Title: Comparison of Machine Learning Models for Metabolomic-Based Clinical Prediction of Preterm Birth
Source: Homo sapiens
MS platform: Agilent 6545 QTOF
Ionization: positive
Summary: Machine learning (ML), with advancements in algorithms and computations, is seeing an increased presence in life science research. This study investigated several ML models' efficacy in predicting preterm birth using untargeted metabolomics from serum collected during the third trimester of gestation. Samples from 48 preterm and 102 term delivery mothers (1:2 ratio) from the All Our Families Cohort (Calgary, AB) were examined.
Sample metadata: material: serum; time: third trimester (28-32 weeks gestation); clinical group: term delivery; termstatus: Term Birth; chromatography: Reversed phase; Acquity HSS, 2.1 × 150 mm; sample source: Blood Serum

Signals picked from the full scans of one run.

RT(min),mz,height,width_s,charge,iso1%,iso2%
3.37,202.107,8.2e2,4,-,-,-
3.37,277.116,7.5e2,5,-,-,-
3.37,136.111,7.5e2,11,-,-,-
3.37,211.143,6.5e2,4,-,-,-
3.38,163.033,1.9e3,4,-,-,-
3.38,395.177,1.2e3,9,1,28,-
3.38,219.073,8.3e2,4,-,-,-
3.38,228.132,1.0e3,3,-,-,-
3.38,184.097,9.9e2,4,-,-,-
3.39,260.148,1.6e3,6,-,-,-
3.39,321.141,1.5e3,3,-,-,-
3.39,227.174,1.1e3,4,-,-,-
3.39,189.123,1.1e3,3,-,-,-
3.39,298.096,9.9e2,3,-,-,-
3.39,178.083,1.4e3,7,-,-,-
3.39,120.080,1.4e3,4,-,-,-
3.39,299.158,7.7e2,4,-,-,-
3.39,156.986,6.5e2,5,-,-,-
3.40,239.148,2.9e3,3,1,13,-
3.40,139.051,1.5e3,3,-,-,-
3.40,225.121,1.4e3,4,-,-,-
3.40,323.100,1.0e3,3,-,-,-
3.41,187.087,4.7e3,3,1,12,-
3.41,293.146,3.3e3,7,-,-,-
3.41,233.089,1.2e3,3,-,-,-
3.41,106.004,7.3e2,106,-,-,-
3.42,219.053,2.0e3,4,-,-,-
3.42,223.143,1.1e3,4,-,-,-
3.42,256.174,8.8e2,3,-,-,-
3.42,144.101,1.5e3,3,-,-,-
3.42,87.028,1.5e3,3,-,-,-
3.42,201.109,1.0e3,7,-,-,-
3.42,89.059,8.6e2,3,-,-,-
3.42,133.051,7.9e2,4,-,-,-
3.42,107.541,6.8e2,4,-,-,-
3.43,167.002,2.4e3,4,-,-,-
3.43,73.064,1.3e3,3,-,-,-
3.43,285.148,9.8e2,3,-,-,-
3.43,145.017,7.9e2,3,-,-,-
3.43,166.084,4.1e3,4,-,-,-
3.43,111.043,2.5e3,4,-,-,-
3.43,569.290,2.0e3,4,1,25,-
3.43,151.038,9.3e2,4,-,-,-
3.43,205.044,7.4e2,5,-,-,-
3.44,173.018,2.1e3,4,-,-,-
3.44,117.102,1.5e3,3,-,-,-
3.44,130.526,7.4e2,4,-,-,-
3.44,126.091,6.4e2,4,-,-,-
3.45,200.127,1.4e3,4,-,-,-
3.45,221.169,1.0e3,3,2,46,-
3.45,543.293,7.7e2,5,-,-,-
3.45,277.115,7.2e2,5,-,-,-
3.45,203.053,3.4e3,5,-,-,-
3.45,379.182,2.1e3,3,1,20,-
3.45,294.093,1.0e3,3,-,-,-
3.45,297.091,9.7e2,4,-,-,-
3.45,122.025,9.2e2,5,-,-,-
3.45,693.365,8.1e2,3,-,-,-
3.45,462.219,7.3e2,8,-,-,-
3.46,117.057,3.0e3,4,-,-,-
3.46,257.098,2.7e3,6,-,-,-
3.46,142.065,2.4e3,4,-,-,-
3.46,478.250,1.8e3,6,1,26,-
3.46,302.146,1.5e3,4,-,-,-
3.46,287.109,1.2e3,4,-,-,-
3.46,323.156,1.1e3,4,-,-,-
3.46,420.208,8.0e2,4,-,-,-
3.47,143.072,4.2e3,4,-,-,-
3.47,130.065,4.0e3,4,1,12,-
3.47,249.061,3.0e3,4,-,-,-
3.47,115.054,2.1e3,3,-,-,-
3.47,447.132,8.3e2,3,-,-,-
3.47,492.230,8.3e2,4,-,-,-
3.47,195.063,6.8e2,5,-,-,-
3.47,335.090,6.5e2,5,-,-,-
3.47,707.344,6.5e2,8,-,-,-
3.47,390.198,4.2e3,5,1,17,-
3.47,394.232,2.4e3,6,1,23,-
3.47,160.075,2.1e3,4,-,-,-
3.47,91.054,1.7e3,4,-,-,-
3.47,289.048,1.2e3,5,-,-,-
3.47,635.323,6.1e2,5,-,-,-
3.48,431.225,3.9e3,3,-,-,-
3.48,266.099,3.2e3,3,-,-,-
3.48,243.044,6.8e2,4,-,-,-
3.48,271.114,3.2e3,4,1,9,-
3.48,238.106,1.5e3,5,-,-,-
3.48,301.125,1.5e3,5,-,-,-
3.49,515.281,1.1e3,3,-,-,-
3.49,306.039,8.1e2,5,-,-,-
3.49,208.103,8.0e2,4,-,-,-
3.49,596.313,6.3e2,5,-,-,-
3.49,372.188,4.0e3,15,1,21,-
3.49,464.235,2.4e3,4,1,20,-
3.49,200.090,6.9e2,7,-,-,-
3.50,289.124,3.4e3,4,1,12,-
3.50,114.091,1.8e3,4,-,-,-
3.50,299.112,7.1e2,4,-,-,-
3.51,172.052,1.7e3,3,-,-,-
3.51,185.114,8.8e2,3,-,-,-
3.51,321.149,7.9e2,7,-,-,-
3.52,255.132,8.7e2,6,-,-,-
3.53,197.128,1.3e3,4,-,-,-
3.53,237.159,1.3e3,3,-,-,-
3.53,259.114,1.0e3,7,-,-,-
3.53,281.112,7.1e2,4,-,-,-
3.53,258.109,7.0e2,4,-,-,-
3.53,193.083,4.3e3,4,-,-,-
3.53,173.107,2.3e3,3,-,-,-
3.53,189.123,2.3e3,3,-,-,-
3.53,233.063,1.5e3,3,-,-,-
3.53,115.075,1.5e3,4,-,-,-
3.53,102.091,9.8e2,4,-,-,-
3.54,445.240,3.6e3,7,1,20,-
3.54,199.156,9.7e2,3,2,35,-
3.54,506.245,4.5e3,8,1,20,-
3.54,177.050,9.8e2,4,-,-,-
3.54,253.154,8.9e2,4,-,-,-
3.55,404.214,2.6e3,7,1,20,-
3.55,286.125,7.6e2,4,-,-,-
3.56,337.172,1.3e3,5,-,-,-
3.56,693.366,7.3e2,5,1,40,-
3.56,433.212,6.2e2,5,-,-,-
3.56,327.078,2.7e3,3,1,12,-
3.56,291.132,8.1e2,5,-,-,-
3.57,113.059,4.4e3,4,1,9,-
3.57,305.096,4.2e3,3,1,12,-
3.57,150.043,2.5e3,3,-,-,-
3.57,96.520,1.6e3,4,-,-,-
3.57,226.015,1.2e3,4,-,-,-
3.57,299.145,9.6e2,3,-,-,-
3.57,97.991,9.5e2,4,-,-,-
3.57,56.964,7.4e2,5,-,-,-
3.58,105.525,4.3e3,4,-,-,-
3.58,261.142,3.7e3,3,1,14,-
3.58,263.135,3.7e3,3,1,13,-
3.58,319.162,2.8e3,9,-,-,-
3.58,261.064,1.9e3,4,-,-,-
3.58,103.590,1.6e3,3,-,-,-
3.58,582.297,1.4e3,3,1,33,-
3.58,299.079,1.0e3,3,-,-,-
3.58,95.049,8.2e2,4,-,-,-
3.58,193.045,7.4e2,4,-,-,-
3.58,215.022,6.9e2,4,-,-,-
3.58,151.032,4.0e3,4,1,12,-
3.58,432.209,2.5e3,6,-,-,-
3.58,131.036,2.4e3,4,-,-,-
3.58,126.091,2.2e3,3,-,-,-
3.58,543.289,1.6e3,4,-,-,-
3.58,210.043,1.5e3,4,-,-,-
3.58,448.240,1.3e3,5,-,-,-
3.58,165.138,1.0e3,3,-,-,-
3.58,195.149,9.7e2,3,-,-,-
3.58,56.049,7.7e2,3,-,-,-
3.59,209.078,3.1e3,5,-,-,-
3.59,545.292,2.1e3,6,1,28,-
3.59,418.226,1.8e3,11,-,-,-
3.59,410.226,1.1e3,6,-,-,-
3.59,298.125,8.4e2,4,-,-,-
3.59,240.158,7.7e2,4,-,-,-
3.59,85.012,7.0e2,3,-,-,-
3.59,267.081,6.6e2,7,-,-,-
3.59,245.099,4.7e3,7,1,9,-
3.59,148.112,1.7e3,4,-,-,-
3.59,617.313,1.3e3,6,1,40,-
3.59,200.127,8.5e2,4,-,-,-
3.60,275.135,9.6e2,9,-,-,-
3.60,199.057,2.9e3,4,-,-,-
3.60,345.150,1.4e3,5,-,-,-
3.61,225.073,3.0e3,4,1,11,-
3.61,154.084,1.5e3,3,-,-,-
3.61,211.057,7.6e2,4,-,-,-
3.61,158.117,2.8e3,3,-,-,-
3.61,303.140,2.4e3,5,1,14,-
3.61,182.082,2.1e3,4,-,-,-
3.62,132.102,1.5e3,5,-,-,-
3.62,222.080,6.6e2,8,-,-,-
3.63,194.079,8.6e2,4,-,-,-
3.63,259.078,8.3e2,3,-,-,-
3.63,168.099,7.2e2,3,-,-,-
3.63,142.158,6.4e2,4,-,-,-
3.63,166.084,2.2e3,5,-,-,-
3.64,189.123,3.0e3,3,1,11,-
3.64,467.175,6.7e2,3,-,-,-
3.64,228.132,6.6e2,3,-,-,-
3.64,244.154,7.7e2,4,-,-,-
3.65,437.224,6.4e2,2,-,-,-
3.65,185.104,1.0e3,5,-,-,-
3.66,117.549,2.3e3,4,-,-,-
3.66,171.098,2.3e3,4,-,-,-
3.66,413.214,1.3e3,7,-,-,-
3.67,102.091,3.5e3,4,-,-,-
3.67,76.523,1.4e3,4,-,-,-
3.67,96.080,1.3e3,4,-,-,-
3.67,133.065,1.3e3,2,-,-,-
3.67,153.578,1.0e3,3,-,-,-
3.67,125.535,9.3e2,4,-,-,-
3.67,124.007,9.3e2,3,-,-,-
3.67,97.538,8.6e2,3,-,-,-
3.67,311.126,7.3e2,3,-,-,-
3.67,234.109,7.0e2,4,-,-,-
3.67,163.034,6.7e2,4,-,-,-
3.68,208.133,8.4e2,4,-,-,-
3.68,106.041,7.5e2,4,-,-,-
3.69,122.546,6.7e2,7,-,-,-
3.69,255.170,2.7e3,3,1,16,-
3.69,232.154,1.0e3,3,-,-,-
3.69,108.044,8.6e2,3,-,-,-
3.70,222.074,1.3e3,5,-,-,-
3.70,158.096,1.3e3,5,-,-,-
3.70,181.060,7.6e2,4,-,-,-
3.70,184.097,1.7e3,4,-,-,-
3.70,344.156,1.0e3,3,-,-,-
3.70,238.104,9.4e2,4,-,-,-
3.71,161.064,1.9e3,3,-,-,-
3.71,367.126,6.6e2,4,-,-,-
3.71,217.097,2.6e3,3,1,14,-
3.71,195.098,2.5e3,8,-,-,-
3.71,300.201,2.0e3,3,-,-,-
3.71,283.174,2.0e3,3,-,-,-
3.71,259.114,9.9e2,4,-,-,-
3.72,213.109,3.4e3,4,1,11,-
3.72,102.032,1.1e3,4,-,-,-
3.72,200.164,6.8e2,4,-,-,-
3.72,160.064,6.4e2,3,-,-,-
3.72,122.044,2.3e3,3,-,-,-
3.72,136.046,8.0e2,4,-,-,-
3.72,114.055,6.7e2,3,-,-,-
3.72,180.577,6.2e2,3,-,-,-
3.73,163.073,3.3e3,4,-,-,-
3.73,81.017,2.4e3,4,-,-,-
3.73,131.049,1.7e3,4,-,-,-
3.73,110.536,1.1e3,3,-,-,-
3.73,130.029,9.6e2,3,-,-,-
3.73,142.054,9.0e2,2,-,-,-
3.73,127.040,6.8e2,4,-,-,-
3.73,335.157,6.7e2,5,-,-,-
3.74,225.043,3.1e3,4,-,-,-
3.74,187.096,1.2e3,4,-,-,-
3.74,243.053,8.1e2,4,-,-,-
3.74,169.086,2.0e3,3,-,-,-
3.74,151.075,1.1e3,3,-,-,-
3.74,133.538,1.1e3,6,-,-,-
3.74,205.104,7.7e2,5,-,-,-
3.75,653.361,1.3e3,4,1,36,-
3.75,273.129,9.1e2,4,-,-,-
3.75,240.120,1.1e3,4,-,-,-
3.76,159.112,1.1e3,4,-,-,-
3.76,252.133,9.9e2,3,-,-,-
3.77,330.177,1.9e3,3,1,21,-
3.77,207.062,1.2e3,6,-,-,-
3.77,239.138,8.2e2,5,-,-,-
3.77,142.976,1.0e3,52,-,-,-
3.78,233.126,4.6e3,3,1,13,-
3.78,140.107,2.0e3,3,-,-,-
3.78,283.168,7.5e2,3,-,-,-
3.78,190.050,6.9e2,5,-,-,-
3.79,190.083,1.6e3,4,-,-,-
3.79,155.106,6.3e2,3,-,-,-
3.80,144.101,3.6e3,4,-,-,-
3.80,125.107,2.3e3,3,-,-,-
3.80,617.313,1.0e3,6,-,-,-
3.80,379.182,9.2e2,4,-,-,-
3.80,386.167,6.2e2,3,-,-,-
3.81,556.308,7.4e2,9,1,40,-
3.81,205.083,4.5e3,3,-,-,-
3.81,430.230,4.2e3,13,1,23,-
3.81,178.083,2.6e3,3,-,-,-
3.81,464.235,7.3e2,4,2,43,-
3.81,156.102,6.1e2,3,-,-,-
3.82,483.256,2.0e3,17,-,-,-
3.82,271.114,2.5e3,10,-,-,-
3.82,102.091,2.3e3,4,-,-,-
3.82,229.104,1.8e3,4,-,-,-
3.82,197.128,1.1e3,4,-,-,-
3.82,315.147,9.4e2,3,3,53,-
3.83,295.128,1.4e3,3,-,-,-
3.83,248.127,1.1e3,3,-,-,-
3.84,197.078,3.6e3,6,-,-,-
3.84,243.119,2.4e3,9,1,12,-
3.84,290.158,1.4e3,4,-,-,-
3.84,245.134,8.9e2,3,-,-,-
3.84,291.130,8.5e2,4,-,-,-
3.84,111.080,6.6e2,4,-,-,-
3.84,361.172,6.1e2,3,-,-,-
3.85,333.114,9.4e2,3,-,-,-
3.85,188.070,4.2e3,4,1,14,-
3.85,239.088,1.5e3,9,-,-,-
3.85,243.083,1.5e3,6,-,-,-
3.85,294.132,1.3e3,6,-,-,-
3.86,146.059,1.0e3,4,-,-,-
3.86,307.128,3.7e3,7,-,-,-
3.86,168.018,1.6e3,4,-,-,-
3.86,505.300,1.2e3,13,-,-,-
3.87,202.180,2.0e3,3,-,-,-
3.87,185.115,9.6e2,4,-,-,-
3.87,215.088,3.6e3,3,1,9,-
3.88,195.098,2.6e3,4,-,-,-
3.88,375.056,7.0e2,3,-,-,-
3.88,308.130,6.8e2,8,-,-,-
3.89,193.046,3.7e3,4,-,-,-
3.89,101.950,1.6e3,69,-,-,-
3.89,195.062,1.1e3,8,-,-,-
3.89,250.083,6.4e2,6,-,-,-
3.90,138.090,1.2e3,4,-,-,-
3.90,122.054,1.1e3,8,-,-,-
3.90,196.095,7.2e2,4,-,-,-
3.90,171.065,1.4e3,5,-,-,-
3.90,308.109,1.3e3,3,-,-,-
3.90,123.091,7.7e2,8,-,-,-
3.91,233.126,2.8e3,4,-,-,-
3.91,258.206,2.2e3,3,1,16,-
3.91,330.177,1.7e3,3,1,17,-
3.91,240.158,7.6e2,4,-,-,-
3.91,179.127,6.1e2,4,-,-,-
3.92,88.039,1.8e3,3,-,-,-
3.92,246.169,4.4e3,3,1,12,-
3.92,125.107,2.4e3,3,-,-,-
3.92,208.094,1.1e3,4,-,-,-
3.93,122.096,4.0e3,6,-,-,-
3.93,374.203,3.6e3,3,1,19,-
3.93,125.059,2.5e3,4,-,-,-
3.93,190.083,1.7e3,4,-,-,-
3.93,521.294,7.1e2,7,-,-,-
3.93,224.090,1.7e3,4,-,-,-
3.93,191.029,1.0e3,4,-,-,-
3.93,490.250,9.2e2,6,-,-,-
3.94,194.117,1.3e3,5,-,-,-
3.94,147.041,1.2e3,2,-,-,-
3.94,339.188,7.5e2,4,-,-,-
3.95,344.226,4.0e3,3,1,15,-
3.95,225.159,1.0e3,4,-,-,-
3.95,123.091,1.0e3,18,-,-,-
3.95,247.078,6.3e2,3,-,-,-
3.95,123.080,1.6e3,5,-,-,-
3.95,183.078,1.1e3,4,-,-,-
3.95,101.020,9.8e2,3,-,-,-
3.95,256.117,7.4e2,6,-,-,-
3.96,303.131,1.7e3,4,1,18,-
3.96,176.068,1.4e3,4,-,-,-
3.96,327.200,1.4e3,3,-,-,-
3.96,182.115,1.2e3,4,-,-,-
3.96,170.081,1.1e3,3,-,-,-
3.96,124.076,1.1e3,3,-,-,-
3.96,255.169,9.0e2,4,-,-,-
3.96,192.062,3.2e3,3,-,-,-
3.96,345.177,7.3e2,4,-,-,-
3.97,291.167,4.6e3,3,1,13,-
3.97,202.048,4.3e3,4,1,10,-
3.97,263.073,1.6e3,3,-,-,-
3.97,211.057,8.3e2,6,-,-,-
3.97,257.135,7.4e2,12,-,-,-
3.97,343.030,8.2e2,4,-,-,-
3.97,205.084,6.8e2,5,-,-,-
3.98,404.214,2.6e3,8,-,-,-
3.98,257.098,1.9e3,7,-,-,-
3.98,203.028,9.0e2,5,-,-,-
3.98,515.282,3.9e3,7,1,24,-
3.98,764.429,1.4e3,5,-,-,-
3.98,499.250,8.0e2,4,-,-,-
3.99,545.292,4.1e3,4,1,26,-
3.99,543.278,1.6e3,3,1,29,-
3.99,183.100,1.4e3,8,-,-,-
3.99,478.250,1.2e3,7,1,29,21
3.99,427.230,7.6e2,3,-,-,-
3.99,88.509,7.3e2,6,-,-,-
4.00,589.318,2.5e3,6,1,24,-
4.00,388.219,2.0e3,3,-,-,-
4.00,654.346,1.5e3,4,1,35,-
4.00,138.066,1.4e3,4,-,-,-
4.00,163.044,9.2e2,3,-,-,-
4.00,501.266,9.1e2,8,1,36,-
4.00,182.994,9.0e2,3,-,-,-
4.00,167.031,8.7e2,4,-,-,-
4.00,127.038,8.1e2,4,-,-,-
4.00,189.013,4.5e3,3,1,7,-
4.00,559.308,2.3e3,5,-,-,-
4.00,151.073,1.7e3,4,-,-,-
4.00,234.574,1.5e3,2,-,-,-
4.00,386.203,1.4e3,12,-,-,-
4.00,279.039,1.4e3,3,-,-,-
4.00,529.293,9.8e2,17,-,-,-
4.00,265.104,9.6e2,8,-,-,-
4.00,117.020,8.6e2,3,-,-,-
4.00,601.318,8.2e2,6,-,-,-
4.01,199.057,2.0e3,4,-,-,-
4.01,154.049,1.4e3,3,-,-,-
4.01,138.036,9.1e2,4,-,-,-
4.01,557.293,7.3e2,11,1,33,-
4.01,728.381,1.8e3,5,1,31,-
4.01,305.147,1.4e3,3,-,-,-
4.01,176.034,1.2e3,3,-,-,-
4.01,226.106,1.0e3,5,-,-,-
4.01,612.334,8.8e2,7,-,-,-
4.01,146.539,6.6e2,4,-,-,-
4.01,215.023,6.2e2,7,-,-,-
4.02,541.298,4.5e3,18,1,27,-
4.02,179.067,2.8e3,4,1,11,-
4.02,290.158,2.2e3,4,-,-,-
4.02,180.099,2.1e3,6,-,-,-
